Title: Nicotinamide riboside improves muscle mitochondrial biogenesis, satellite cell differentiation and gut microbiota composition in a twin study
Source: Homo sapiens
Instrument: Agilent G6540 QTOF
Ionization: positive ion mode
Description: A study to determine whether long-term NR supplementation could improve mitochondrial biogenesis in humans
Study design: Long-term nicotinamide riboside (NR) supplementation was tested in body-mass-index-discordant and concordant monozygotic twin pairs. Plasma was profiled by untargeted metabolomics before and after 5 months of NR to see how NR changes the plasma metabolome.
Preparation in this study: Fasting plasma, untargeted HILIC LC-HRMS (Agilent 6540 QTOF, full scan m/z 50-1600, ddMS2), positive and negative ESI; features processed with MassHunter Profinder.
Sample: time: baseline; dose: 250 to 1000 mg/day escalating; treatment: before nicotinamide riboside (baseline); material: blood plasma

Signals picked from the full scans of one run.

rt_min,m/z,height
6.47,787.951,9.0e2
6.47,1058.007,8.7e2
6.47,1435.958,7.4e2
6.47,344.015,7.3e2
6.47,468.089,5.9e2
6.47,1459.945,4.8e2
6.48,1060.011,2.4e3
6.48,114.060,6.6e2
6.48,876.012,6.2e2
6.48,336.318,5.6e2
6.48,303.027,5.5e2
6.48,1421.992,4.9e2
6.48,734.982,4.4e2
6.48,156.113,4.1e2
6.49,1059.009,1.6e3
6.49,786.957,6.1e2
6.49,1075.981,5.5e2
6.49,234.012,5.2e2
6.49,1060.507,4.1e2
6.49,1132.943,4.1e2
6.50,716.010,1.1e3
6.50,168.123,7.5e2
6.50,370.002,7.3e2
6.50,273.039,7.1e2
6.50,395.356,6.7e2
6.50,1080.994,6.2e2
6.50,165.112,4.5e2
6.51,232.014,1.1e3
6.51,487.947,1.1e3
6.51,735.984,1.0e3
6.51,516.102,8.5e2
6.51,658.509,5.2e2
6.51,1428.002,4.6e2
6.51,1080.982,4.5e2
6.51,809.933,4.4e2
6.51,538.538,4.4e2
6.52,1082.999,7.5e2
6.52,381.986,6.5e2
6.52,208.133,5.8e2
6.52,123.055,4.4e2
6.53,614.483,1.1e3
6.53,150.114,6.3e2
6.53,171.149,4.9e2
6.53,272.233,4.6e2
6.53,311.314,4.6e2
6.54,494.069,1.4e3
6.54,102.055,8.0e2
6.54,866.115,7.1e2
6.54,515.045,6.7e2
6.55,868.121,1.9e3
6.55,867.112,1.4e3
6.55,543.088,1.2e3
6.55,70.065,1.1e3
6.55,115.086,9.6e2
6.55,890.100,8.7e2
6.55,889.092,8.3e2
6.55,839.073,6.0e2
6.55,133.097,4.9e2
6.55,157.133,4.9e2
6.55,251.182,3.9e2
6.55,257.221,3.9e2
6.56,113.071,2.2e3
6.56,116.071,7.4e2
6.56,333.297,4.2e2
6.56,280.238,4.0e2
6.57,132.076,4.5e2
6.58,164.092,2.1e3
6.58,316.084,6.6e2
6.58,171.075,4.5e2
6.58,358.366,3.9e2
6.58,557.446,3.8e2
6.59,367.991,1.7e3
6.59,736.992,8.8e2
6.59,212.143,7.6e2
6.59,193.143,7.3e2
6.59,213.142,5.6e2
6.60,565.566,7.9e2
6.60,219.098,5.3e2
6.60,182.962,4.8e2
6.61,487.953,7.2e2
6.61,468.092,6.4e2
6.61,294.102,6.3e2
6.61,382.992,4.9e2
6.62,223.989,9.3e2
6.62,157.061,6.7e2
6.62,389.973,6.4e2
6.62,199.070,4.6e2
6.62,112.039,4.0e2
6.63,322.287,3.9e2
6.64,64.015,9.8e2
6.64,390.981,9.0e2
6.64,316.322,6.3e2
6.64,809.934,4.5e2
6.64,203.064,4.2e2
6.65,141.066,4.6e2
6.65,225.129,4.4e2
6.66,198.159,5.2e2
6.66,497.420,4.3e2
6.67,162.126,5.1e2
6.67,365.106,5.0e2
6.67,421.002,4.9e2
6.68,105.954,1.4e3
6.68,748.967,5.9e2
6.68,124.038,4.8e2
6.68,317.057,4.7e2
6.69,428.386,6.7e2
6.69,746.960,6.4e2
6.69,724.980,6.0e2
6.69,428.338,5.7e2
6.69,181.132,4.2e2
6.70,398.976,6.9e2
6.70,378.323,6.3e2
6.70,150.112,5.9e2
6.70,421.998,5.5e2
6.70,239.149,5.0e2
6.70,747.958,5.0e2
6.71,199.128,8.5e2
6.71,394.165,7.4e2
6.71,162.113,6.5e2
6.71,146.082,4.9e2
6.71,144.102,4.5e2
6.71,311.316,4.0e2
6.72,423.996,5.8e2
6.72,372.275,3.8e2
6.73,419.998,1.0e3
6.73,149.022,8.3e2
6.73,336.319,7.2e2
6.73,212.143,6.3e2
6.73,171.095,5.6e2
6.73,679.510,4.3e2
6.73,165.112,4.0e2
6.73,381.340,3.8e2
6.74,279.155,4.6e2
6.74,487.951,4.3e2
6.74,523.853,4.1e2
6.75,227.173,7.2e2
6.75,189.085,6.2e2
6.75,103.050,3.8e2
6.76,111.056,6.0e2
6.76,158.964,4.7e2
6.77,409.372,4.5e2
6.79,195.185,6.3e2
6.79,172.956,4.9e2
6.79,453.401,4.7e2
6.80,392.288,1.0e3
6.80,222.113,9.6e2
6.80,226.159,8.8e2
6.80,527.434,7.2e2
6.81,123.085,1.0e3
6.81,185.055,7.4e2
6.81,142.097,6.9e2
6.81,243.288,6.1e2
6.81,272.233,5.0e2
6.82,266.223,6.1e2
6.82,189.134,6.1e2
6.82,226.180,4.7e2
6.82,644.492,4.1e2
6.82,497.423,3.8e2
6.82,358.370,3.8e2
6.83,428.381,4.4e2
6.84,112.039,5.8e2
6.84,237.232,5.0e2
6.85,219.098,1.0e3
6.85,205.083,7.2e2
6.85,167.013,4.7e2
6.85,145.076,4.6e2
6.85,422.348,4.3e2
6.85,210.159,4.1e2
6.86,122.053,1.3e3
6.86,225.131,8.6e2
6.86,181.171,5.0e2
6.86,165.111,4.3e2
6.87,175.144,2.1e3
6.87,132.102,1.2e3
6.87,114.055,6.1e2
6.87,152.118,5.9e2
6.87,468.967,5.7e2
6.87,600.467,4.8e2
6.87,322.287,4.7e2
6.88,708.502,5.3e2
6.88,316.323,4.8e2
6.88,179.128,4.4e2
6.89,251.184,4.6e2
6.89,485.996,4.1e2
6.89,453.398,3.9e2
6.89,357.250,3.8e2
6.90,358.092,4.1e2
6.92,428.336,5.1e2
6.92,490.947,4.7e2
6.93,134.045,5.3e2
6.93,538.540,4.4e2
6.93,158.964,3.9e2
6.94,137.071,4.2e2
6.94,311.312,3.9e2
6.95,157.132,4.2e2
6.96,184.109,5.4e2
6.96,195.186,5.2e2
6.96,501.076,4.5e2
6.97,502.087,1.1e3
6.97,387.045,9.0e2
